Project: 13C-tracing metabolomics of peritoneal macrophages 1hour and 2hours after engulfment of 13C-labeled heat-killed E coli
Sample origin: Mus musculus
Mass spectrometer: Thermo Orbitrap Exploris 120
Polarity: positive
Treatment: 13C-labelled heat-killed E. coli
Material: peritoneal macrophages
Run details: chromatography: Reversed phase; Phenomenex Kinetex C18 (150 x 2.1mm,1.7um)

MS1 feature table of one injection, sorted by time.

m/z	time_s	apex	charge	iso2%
332.243	110	1.5e5	-	-
167.013	110	1.4e5	-	-
419.264	110	9.7e4	-	-
241.180	110	7.6e4	-	-
111.969	110	6.8e4	-	-
281.172	110	6.7e4	-	-
139.018	110	5.1e4	-	-
80.050	110	5.0e4	-	-
91.006	110	4.9e4	-	-
112.518	110	1.5e5	-	-
251.185	110	1.4e5	-	-
288.217	110	9.8e4	-	-
191.001	110	8.6e4	-	-
97.065	110	7.4e4	-	-
166.991	110	6.6e4	-	-
155.993	110	6.2e4	-	-
115.076	110	1.1e6	-	-
273.167	110	2.1e5	-	-
235.094	110	1.1e5	-	-
305.153	110	1.1e5	-	-
327.135	110	6.7e4	-	-
519.138	110	6.2e4	-	-
403.233	111	5.2e5	-	-
172.956	111	3.0e5	-	-
118.528	111	1.9e5	-	-
137.133	111	1.3e5	-	-
198.149	111	9.4e4	-	-
329.159	111	8.5e4	-	-
207.186	111	6.3e4	-	-
209.201	111	4.9e4	-	-
441.246	111	6.3e5	1	-
218.121	111	5.0e5	1	-
502.293	111	4.1e5	1	-
217.180	111	2.0e5	1	-
171.149	111	1.9e5	-	-
303.058	111	1.6e5	-	-
343.212	111	1.2e5	-	-
68.993	111	1.1e5	-	-
405.285	111	9.3e4	-	-
269.136	111	7.8e4	-	-
152.995	111	7.7e4	-	-
271.115	111	6.3e4	-	-
216.159	111	5.0e4	-	-
103.050	111	4.8e4	-	-
182.985	111	9.2e5	-	-
445.277	111	1.5e5	-	-
401.253	111	1.2e5	1	-
423.295	111	9.7e4	-	-
805.763	111	7.9e4	3	-
202.126	111	5.4e4	-	-
238.090	112	2.9e5	1	-
239.162	112	2.4e5	-	-
187.133	112	9.5e4	-	-
180.990	112	6.2e4	-	-
339.142	112	5.3e4	-	-
199.169	112	4.5e5	1	-
246.243	112	3.6e5	-	-
130.533	112	2.0e5	-	-
291.195	112	1.0e5	-	-
309.206	112	8.2e4	-	-
128.107	112	7.1e4	-	-
837.547	112	6.4e4	-	-
358.259	112	5.7e4	-	-
283.188	112	5.2e4	-	-
297.055	112	4.8e4	-	-
115.076	112	4.7e5	-	-
117.960	112	1.7e5	-	-
346.231	112	6.9e4	-	-
114.074	113	7.0e5	1	-
127.112	113	8.7e5	1	-
145.122	113	3.2e5	-	-
359.107	113	1.1e5	-	-
309.227	113	1.0e5	-	-
337.125	113	1.0e5	-	-
285.066	113	5.5e4	-	-
185.115	113	9.9e5	1	-
163.133	113	5.0e5	1	-
109.023	113	3.9e5	-	-
257.222	113	2.0e5	-	-
158.986	113	1.8e5	-	-
331.209	113	1.1e5	-	-
107.070	113	9.4e4	-	-
110.522	113	5.6e5	-	-
345.227	113	3.2e5	-	-
212.164	113	1.2e5	-	-
230.175	113	9.4e4	-	-
243.195	113	5.4e4	-	-
133.975	113	5.3e4	-	-
252.157	113	5.3e4	-	-
133.033	113	5.2e4	-	-
100.510	114	5.9e5	-	-
111.519	114	2.9e5	-	-
91.505	114	2.7e5	-	-
174.957	114	1.8e5	-	-
90.009	114	1.3e5	-	-
229.141	114	1.3e5	-	-
207.159	114	1.1e5	-	-
360.274	114	9.3e4	-	-
101.509	114	7.4e4	-	-
176.954	114	5.1e4	-	-
384.275	114	5.1e4	-	-
252.973	114	5.0e4	-	-
90.507	114	7.2e5	-	-
367.209	114	6.7e5	1	-
349.258	114	1.9e5	1	-
98.014	114	1.5e5	-	-
371.240	114	1.5e5	1	-
840.575	114	1.4e5	1	-
279.019	114	1.4e5	-	-
172.206	114	1.2e5	-	-
119.528	114	6.9e4	-	-
511.303	114	6.4e4	-	-
786.448	114	5.2e4	-	-
91.009	114	4.9e4	-	-
156.991	114	5.3e5	-	-
327.217	114	4.0e5	1	-
115.964	114	3.5e5	-	-
346.009	114	2.4e5	-	-
790.559	114	1.5e5	1	-
183.138	114	7.5e4	-	-
251.161	114	7.0e4	-	-
390.285	114	6.6e4	-	-
482.361	114	5.3e4	-	-
232.137	114	1.0e6	1	-
184.986	114	6.6e5	-	-
141.983	114	1.7e5	-	-
114.017	114	1.3e5	-	-
233.078	114	8.0e4	-	-
183.078	114	7.9e4	-	-
411.304	114	6.0e4	-	-
108.023	114	5.9e4	-	-
181.122	114	5.2e4	-	-
526.293	114	4.9e4	-	-
111.522	115	6.8e5	-	-
139.988	115	3.9e5	-	-
130.522	115	1.9e5	-	-
213.185	115	1.3e5	-	-
293.095	115	9.8e4	-	-
339.289	115	7.4e4	-	-
353.145	115	6.0e4	-	-
176.952	115	5.8e4	-	-
160.043	115	9.2e4	-	-
219.195	115	8.6e4	-	-
354.932	115	8.1e4	-	-
216.196	115	6.3e4	-	-
113.519	115	5.3e4	-	-
524.371	115	7.9e5	-	-
335.106	115	1.8e5	-	-
176.071	115	8.0e4	-	-
140.996	115	7.5e4	-	-
200.164	115	7.2e4	-	-
357.088	115	6.9e4	-	-
222.146	115	6.0e4	-	-
376.233	115	5.1e4	-	-
200.237	116	1.5e5	-	-
386.290	116	1.2e5	-	-
320.259	116	5.0e4	-	-
131.534	116	1.0e6	-	-
226.180	116	5.5e5	1	-
113.017	116	4.4e5	-	-
119.014	116	2.2e5	-	-
413.247	116	1.3e5	-	-
295.152	116	7.5e4	-	-
244.191	116	4.8e5	1	-
132.531	116	3.7e5	-	-
186.981	116	2.6e5	-	-
266.173	116	2.3e5	-	-
271.274	116	1.8e5	-	-
318.300	116	1.8e5	-	-
301.285	116	8.0e4	-	-
367.173	116	7.5e4	-	-
269.211	116	7.1e4	-	-
389.251	116	5.2e4	-	-
526.378	116	4.9e4	-	-
135.081	116	4.9e4	-	-
175.169	116	1.3e5	-	-
199.130	116	1.1e5	-	-
290.269	116	1.0e5	-	-
627.535	116	9.4e4	-	-
133.530	116	7.4e4	-	-
316.285	116	6.4e4	-	-
143.959	116	5.5e4	-	-
405.285	117	8.6e5	1	-
450.343	117	3.0e5	1	-
429.273	117	2.3e5	-	-
443.241	117	1.9e5	1	-
369.264	117	1.8e5	-	-
285.290	117	1.1e5	-	-
251.619	117	8.7e4	-	-
157.159	117	5.7e4	-	-
141.091	117	5.4e4	-	-
422.311	117	4.7e5	1	-
112.520	117	2.9e5	-	-
109.522	117	2.4e5	-	-
132.035	117	1.3e5	-	-
272.258	117	9.7e4	-	-
326.317	117	6.3e4	-	-
245.211	117	1.7e5	1	-
244.264	117	1.6e5	-	-
388.306	117	1.5e5	-	-
